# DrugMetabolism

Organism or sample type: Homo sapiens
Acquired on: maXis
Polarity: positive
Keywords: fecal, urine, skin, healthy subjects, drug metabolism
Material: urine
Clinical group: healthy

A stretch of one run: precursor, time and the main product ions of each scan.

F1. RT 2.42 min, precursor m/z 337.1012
over 50%: 337.105
20 to 50%: 258.185
up to 5%: 335.137 315.088 308.858 302.971 294.891 294.017 278.961 262.141 259.186 239.013 217.998 201.127 200.124 199.109 185.099 162.050 133.061 131.064 130.013 118.059 82.024

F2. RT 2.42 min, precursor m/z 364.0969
over 50%: 364.092 362.123
20 to 50%: 356.954 311.974 281.172 280.175 221.045 200.064 151.108
5 to 20%: 362.250 362.226 350.168 347.117 343.080 303.231 283.091 271.032 254.031 230.053 227.139 213.076 184.091 184.035 182.080 166.060 137.080 135.051 109.060

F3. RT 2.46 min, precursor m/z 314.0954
over 50%: 314.096 149.058
up to 5%: 312.138 299.072 298.064 296.103 295.182 286.943 286.013 283.041 282.082 281.120 280.950 273.026 266.091 265.066 255.981 247.082 244.953 229.124 223.033 171.012 150.074 139.073 138.088 120.075 114.062 95.045

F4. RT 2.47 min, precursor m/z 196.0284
over 50%: 196.029
5 to 20%: 190.966 179.027 174.024 164.057 163.045 121.013
up to 5%: 181.004 178.014 173.971 172.952 162.994 153.080 137.093 136.932 136.036 134.948 133.084 106.973

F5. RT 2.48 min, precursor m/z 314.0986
over 50%: 314.097 149.057
5 to 20%: 299.069 105.028
up to 5%: 312.127 298.065 291.034 284.047 281.115 281.057 272.927 270.989 269.047 267.089 266.092 266.074 260.072 257.122 254.249 237.989 237.093 210.110 182.064 172.060 170.048 166.093 150.057 94.069

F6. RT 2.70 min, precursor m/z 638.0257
over 50%: 638.030
20 to 50%: 632.363 313.149 232.093
5 to 20%: 636.198 632.675 613.857 613.372 602.269 561.012 543.329 532.591 501.969 476.243 444.236 427.249 400.124 384.033 337.110 331.160 286.164 285.157 272.159 240.175 218.131 187.100 180.155 145.059

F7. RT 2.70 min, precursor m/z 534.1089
over 50%: 534.108
20 to 50%: 358.074 340.066
5 to 20%: 485.727 455.155 412.937 372.959 360.087 360.045 343.066 342.062 341.059 340.110 339.003 337.105 327.070 314.023 311.053 310.057 297.056 276.167 275.050 273.060 265.007 259.098
up to 5%: 445.130 314.880 201.125

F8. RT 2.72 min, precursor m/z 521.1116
over 50%: 521.113
20 to 50%: 345.078
5 to 20%: 518.119 443.996 347.082 346.081 344.079
up to 5%: 508.695 488.057 437.131 433.102 424.807 421.142 361.378 348.080 342.069 341.856 337.128 337.105 329.073 327.120 314.077 297.104 281.004 269.101 268.105 259.097 229.941

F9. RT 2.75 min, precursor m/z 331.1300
over 50%: 331.130
5 to 20%: 149.059
up to 5%: 329.130 318.277 316.105 315.092 299.132 299.107 298.143 284.137 283.126 273.152 272.143 271.148 268.099 258.128 256.128 241.950 230.115 212.105 198.058 194.062 170.058 169.119 150.087 139.080 107.083 96.085

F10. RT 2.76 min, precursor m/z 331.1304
over 50%: 331.129
5 to 20%: 316.102 149.057
up to 5%: 329.219 308.011 299.146 298.151 297.140 296.201 284.132 283.123 283.057 273.097 272.154 269.108 268.108 258.127 255.136 252.945 248.897 239.096 195.135 175.048 170.055 168.095 151.076 150.086 134.052

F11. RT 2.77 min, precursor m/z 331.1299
over 50%: 331.130
5 to 20%: 149.056
up to 5%: 317.128 316.105 315.074 314.806 313.101 311.204 310.064 299.157 298.151 297.139 285.129 283.127 282.123 272.140 269.055 258.133 257.136 253.114 197.083 180.047 172.959 150.084 148.011 132.068 105.027 83.016

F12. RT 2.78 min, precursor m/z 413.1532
over 50%: 274.120 122.024
20 to 50%: 283.116 239.115
5 to 20%: 383.167 315.126 292.889 292.125 287.127 281.086 262.077 260.123 260.096 257.105 253.116 251.013 247.132 246.129 239.779 237.111 237.078 180.075 164.917 159.017 121.017 89.055 86.992 76.018

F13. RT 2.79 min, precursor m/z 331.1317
over 50%: 331.131
5 to 20%: 149.057
up to 5%: 316.102 315.100 311.146 301.091 298.153 297.138 289.081 283.124 282.108 277.179 273.158 272.146 268.090 258.134 257.137 256.128 255.133 241.133 183.112 168.050 168.022 167.106 150.086 150.032 109.097 98.101

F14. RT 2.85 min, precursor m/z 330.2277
over 50%: 330.230 149.056
20 to 50%: 328.213 298.153 283.130 253.142
5 to 20%: 317.113 306.955 299.159 287.188 284.142 273.095 272.146 271.156 268.102 264.892 255.221 254.145 250.057 243.117 232.103 225.008 150.091 141.119 123.115 113.064 85.027 81.064

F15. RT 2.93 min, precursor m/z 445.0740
over 50%: 182.062
20 to 50%: 365.118
5 to 20%: 441.853 419.183 412.020 384.976 379.021 371.100 367.053 366.121 355.970 341.096 300.163 291.052 289.003 285.152 270.114 269.067 253.175 235.172 184.059 183.064 171.061 152.084 151.098 151.077 133.068 95.046

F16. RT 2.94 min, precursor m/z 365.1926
over 50%: 365.197
20 to 50%: 350.211 347.096 346.076 341.089 323.040 317.184 314.010 313.221 311.090 308.282 303.172 302.155 285.082 283.213 225.162 215.001 203.145 201.134 182.063 175.080 173.133 172.089 151.097 123.076
5 to 20%: 340.211 171.072 164.910

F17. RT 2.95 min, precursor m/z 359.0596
over 50%: 359.060
5 to 20%: 297.058 273.056
up to 5%: 357.107 342.876 329.959 317.065 316.120 316.063 315.067 314.081 313.207 299.085 299.047 298.092 298.066 297.899 275.054 259.072 257.069 247.072 214.049 191.073 185.152 181.161 163.075 123.019 109.094

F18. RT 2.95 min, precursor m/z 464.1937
over 50%: 464.199 288.159
20 to 50%: 203.070
5 to 20%: 461.269 445.144 382.411 367.993 358.150 358.118 328.037 323.148 314.819 289.168 273.069 270.081 249.189 218.025 204.064 188.050 183.065 178.975 161.055
up to 5%: 383.152 343.954 334.903 303.099 285.838 137.052

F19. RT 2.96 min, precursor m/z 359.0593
over 50%: 359.058
5 to 20%: 315.070 299.060 297.063 273.063 163.071 123.020
up to 5%: 354.900 342.187 341.176 324.155 300.081 298.115 288.089 287.076 272.048 259.038 252.106 249.102 245.936 244.887 232.983 212.965 210.899 179.026 152.003 119.082 105.027

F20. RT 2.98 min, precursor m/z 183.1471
over 50%: 183.146 156.135
5 to 20%: 161.093 159.972 143.087 141.957 125.960
up to 5%: 176.976 162.061 149.133 148.972 124.082 100.937 95.079

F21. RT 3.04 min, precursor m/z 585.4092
over 50%: 275.216
20 to 50%: 276.224
5 to 20%: 547.492 505.937 454.971 420.874 373.278 359.048 344.049 337.116 275.285 162.998
up to 5%: 585.409 582.903 483.112 468.149 460.067 459.068 404.472 400.973 355.268 346.182 322.939 274.219 239.018 215.143 184.038 148.051

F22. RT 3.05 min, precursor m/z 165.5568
over 50%: 148.075 143.996 125.053 100.053 84.957
20 to 50%: 158.034 157.042 156.104 140.967 130.054 130.020 126.059 125.974 121.098

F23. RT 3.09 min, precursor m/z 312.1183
over 50%: 312.122 310.201
20 to 50%: 149.056
5 to 20%: 251.129 85.022
up to 5%: 310.150 298.918 297.130 295.180 293.064 292.024 276.141 271.088 269.184 253.141 251.096 243.079 236.044 235.069 233.101 209.099 193.122 181.116 167.102 165.085 157.048 131.079 80.948

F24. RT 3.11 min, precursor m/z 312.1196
over 50%: 310.201
20 to 50%: 312.120
5 to 20%: 252.126 251.124 149.091 149.057 121.096 85.021
up to 5%: 310.109 294.090 293.101 288.986 277.145 267.001 266.143 255.113 251.164 250.116 242.984 231.037 198.076 168.108 167.100 159.108 108.092 105.069 105.026 79.050

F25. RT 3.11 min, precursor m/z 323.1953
over 50%: 323.198
5 to 20%: 321.108 307.206 300.904 287.215 265.101 253.184 250.045 227.144 225.041 220.961 211.111 159.075 121.099 75.094
up to 5%: 321.242 303.107 248.956 240.893 233.032 215.028 214.129 172.975 152.098 132.984

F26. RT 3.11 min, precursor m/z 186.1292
over 50%: 163.113
20 to 50%: 186.128 181.125
5 to 20%: 165.116 164.103 161.940 146.105 145.100 86.055

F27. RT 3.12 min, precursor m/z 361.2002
over 50%: 361.203
5 to 20%: 359.275 343.190 338.002 328.102 327.228 309.099 299.162 294.909 285.142 283.165 279.127 268.114 236.113 234.934 225.119 215.074 210.963 210.157 204.074 202.066 197.047 177.079 163.109 163.076 138.981 135.074 123.111

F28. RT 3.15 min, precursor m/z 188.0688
over 50%: 188.067
20 to 50%: 146.056
5 to 20%: 176.040 174.054 164.113 163.939 163.103 156.049 147.093 146.110 128.044
up to 5%: 177.050 175.043 147.060 146.964 145.918

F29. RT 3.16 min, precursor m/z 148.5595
over 50%: 138.010 136.062 131.999 130.006 106.035 105.027

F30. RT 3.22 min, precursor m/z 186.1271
over 50%: 163.112
20 to 50%: 145.099
5 to 20%: 186.124 181.127 181.090 176.969 164.111 145.081 143.078 140.135 127.092 125.132 125.056 115.055 85.938 79.014 75.021
up to 5%: 181.988

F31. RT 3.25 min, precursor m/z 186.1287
over 50%: 163.113
20 to 50%: 145.101
5 to 20%: 182.127 181.120 164.115 163.007 158.013 145.928 144.979 107.054 79.014 75.020
up to 5%: 181.949 141.955 127.091

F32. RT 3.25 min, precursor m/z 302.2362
over 50%: 302.232
20 to 50%: 243.157
5 to 20%: 85.022
up to 5%: 283.194 283.029 270.115 265.138 263.024 261.972 261.012 258.957 258.925 256.078 243.745 235.975 216.021 208.981 196.091 188.930 178.998 168.856 167.061 166.951 163.115 159.116 156.140 141.125 121.098

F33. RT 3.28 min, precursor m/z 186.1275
over 50%: 163.112
20 to 50%: 186.127 181.125
5 to 20%: 182.129 181.944 179.953 170.051 164.111 163.928 161.967 146.106 145.930 145.121 145.101 128.946 127.090 117.941 105.931 75.020
up to 5%: 93.065 83.078

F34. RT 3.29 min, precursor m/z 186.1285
over 50%: 163.112
20 to 50%: 181.121 127.089
5 to 20%: 186.130 164.109 163.000 153.091 145.100 141.995 135.080 107.049 95.010 94.026
up to 5%: 161.934 159.970

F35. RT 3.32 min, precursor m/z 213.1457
over 50%: 213.145
5 to 20%: 211.026 208.980 162.956 140.993 99.109 98.970
up to 5%: 152.921 150.058

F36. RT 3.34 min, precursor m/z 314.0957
over 50%: 314.095 149.058
20 to 50%: 255.159
5 to 20%: 312.215 281.118 256.112 157.050 150.059 85.021
up to 5%: 299.068 293.119 280.107 274.123 256.160 255.107 253.116 229.027 227.117 192.147 173.982 171.140 168.044 166.033 153.125 144.101 105.028 99.042 86.026

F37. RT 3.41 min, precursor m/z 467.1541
over 50%: 467.157 291.122
5 to 20%: 449.135 444.138 443.065 428.069 425.847 411.378 409.034 377.014 376.969 365.036 323.934 304.210 301.017 300.971 292.118 285.919 264.909 260.982 228.862 227.120 217.177 212.146 194.942 177.125 151.077 97.058

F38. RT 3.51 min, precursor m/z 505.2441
over 50%: 329.215
20 to 50%: 505.238 330.203
5 to 20%: 503.087 492.863 463.978 463.016 446.916 443.120 422.421 407.050 399.027 365.815 340.220 332.900 331.167 322.193 303.223 303.195 289.161 287.163 284.128 282.964 277.153 273.253 227.108 216.971 215.134

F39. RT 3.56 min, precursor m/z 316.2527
over 50%: 149.058
20 to 50%: 316.248
5 to 20%: 299.065 273.166 257.172 251.077 250.927 245.193 232.921 150.059 85.024 77.031
up to 5%: 272.859 263.198 256.993 256.216 255.200 245.062 197.048 192.956 191.140 179.003 155.137 144.100 105.031

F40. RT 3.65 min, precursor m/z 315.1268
over 50%: 149.057
5 to 20%: 313.160 310.035 308.864 292.878 284.134 274.107 263.008 258.864 258.033 256.176 252.942 225.965 209.016 201.013 194.995 184.990 171.965 150.059 106.032
up to 5%: 299.163 232.924 195.134 193.009 100.055

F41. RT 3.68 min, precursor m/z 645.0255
over 50%: 641.382 602.028 600.794 591.077 589.043 582.538 556.166 539.106 533.492 472.757 446.041 416.054 331.156 197.037
20 to 50%: 622.028 603.794 603.095 588.130 537.754 495.024 442.021

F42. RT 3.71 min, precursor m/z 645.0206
over 50%: 545.679 514.704 500.074 469.513 466.970 425.813 388.129 358.899 353.023 325.834 232.983
20 to 50%: 609.464 561.883 550.998 550.798 546.749 525.728 522.490 509.745 498.833 484.016 480.825 470.077 427.047 415.770 397.085 329.119 149.058

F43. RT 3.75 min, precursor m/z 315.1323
over 50%: 149.057
5 to 20%: 180.100 150.060 105.030
up to 5%: 313.228 313.170 303.187 303.167 295.192 272.968 263.862 259.190 240.048 232.985 232.931 231.988 226.968 215.001 214.006 206.046 205.042 181.104 179.001 170.994 149.026 149.005 118.987 117.993

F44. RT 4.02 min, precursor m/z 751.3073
over 50%: 437.195
20 to 50%: 438.191
5 to 20%: 439.208 279.886
up to 5%: 688.116 654.119 643.019 622.025 613.110 595.179 583.053 572.806 571.035 526.993 437.264 437.052 409.050 351.035 337.095 309.044 302.858 291.148 195.030

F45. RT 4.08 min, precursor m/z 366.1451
over 50%: 366.143
20 to 50%: 329.184
5 to 20%: 345.084 330.689 326.844 324.930 318.995 315.865 309.159 263.945 259.907 243.099

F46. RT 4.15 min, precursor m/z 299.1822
over 50%: 299.184
5 to 20%: 297.134 292.952 279.228 276.929 265.224 253.182 243.207 239.101 232.877 123.114
up to 5%: 281.038 238.051

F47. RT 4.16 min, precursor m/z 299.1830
over 50%: 299.183
5 to 20%: 297.240 297.217 283.174 280.288 270.150 269.072 265.257 260.059 253.184 248.987 185.043 136.933
up to 5%: 228.037

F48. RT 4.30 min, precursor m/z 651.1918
over 50%: 337.104
20 to 50%: 338.102
5 to 20%: 624.795 559.726 511.144 495.930 339.113 335.252
up to 5%: 641.021 633.063 633.020 631.030 627.083 613.155 560.104 555.058 508.933 504.779 490.097 377.951 175.013

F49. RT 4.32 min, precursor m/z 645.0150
over 50%: 645.007 625.069 603.128 586.602 561.050 543.314 498.866 414.847 413.980 337.103 302.295 249.946 214.890 132.098
20 to 50%: 621.054 620.951 562.130 377.079

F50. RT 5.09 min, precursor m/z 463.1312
over 50%: 299.069 223.064
20 to 50%: 355.069 300.063 297.084 224.060 207.028
5 to 20%: 443.220 432.095 403.239 373.081 372.096 371.112 371.074 359.032 356.070 308.027 299.024 285.010 281.052 266.995 265.026 259.992 225.059 211.013 209.035 167.057 149.047

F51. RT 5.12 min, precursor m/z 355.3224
over 50%: 331.308 313.293
20 to 50%: 355.327 332.307 131.085 117.071
5 to 20%: 353.272 349.304 338.344 333.298 321.322 315.295 314.302 289.259 268.121 249.254 158.147 145.102 139.043 132.083 121.062 113.128 99.109 99.060 97.098 77.001 76.015 75.029
